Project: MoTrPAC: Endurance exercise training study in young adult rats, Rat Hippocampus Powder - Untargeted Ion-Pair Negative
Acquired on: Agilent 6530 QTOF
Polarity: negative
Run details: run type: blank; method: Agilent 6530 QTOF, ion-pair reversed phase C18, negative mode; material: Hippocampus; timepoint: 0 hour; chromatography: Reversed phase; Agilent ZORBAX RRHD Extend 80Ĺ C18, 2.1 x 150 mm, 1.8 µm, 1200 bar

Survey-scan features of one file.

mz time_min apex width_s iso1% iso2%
798.535 17.25 8.8e2 9 - -
1027.518 17.25 7.8e2 8 - -
891.600 17.25 7.4e2 7 - -
63.993 17.27 1.2e3 11 - -
410.162 17.27 1.1e3 39 - -
570.332 17.27 1.0e3 26 - -
749.547 17.27 8.6e2 6 - -
816.514 17.27 8.1e2 10 - -
894.636 17.27 8.0e2 9 - -
878.554 17.29 1.7e3 6 - -
410.314 17.29 1.0e3 8 - -
972.621 17.29 6.6e2 10 - -
959.622 17.30 1.3e3 14 - -
890.585 17.30 1.0e3 15 - -
924.588 17.32 8.5e2 17 - -
618.300 17.32 6.6e2 10 - -
894.620 17.34 1.3e3 9 - -
776.575 17.34 7.5e2 11 - -
759.645 17.34 7.3e2 11 - -
666.612 17.35 9.3e2 10 - -
968.632 17.35 8.1e2 10 - -
492.319 17.35 6.5e2 8 - -
879.568 17.37 1.6e3 15 - -
910.639 17.37 1.4e3 17 - -
489.024 17.37 9.4e2 13 - -
848.582 17.39 1.4e3 10 - -
576.377 17.39 1.0e3 22 - -
1027.533 17.39 9.5e2 9 - -
352.246 17.40 1.1e3 13 - -
971.609 17.40 9.7e2 20 - -
1013.508 17.40 9.4e2 6 - -
932.564 17.40 9.2e2 8 - -
716.572 17.40 9.0e2 7 - -
877.656 17.40 8.8e2 5 - -
777.587 17.42 1.0e3 12 - -
601.944 17.42 7.3e2 7 - -
748.528 17.44 7.1e2 27 - -
979.596 17.44 6.3e2 5 - -
949.564 17.45 9.2e2 14 - -
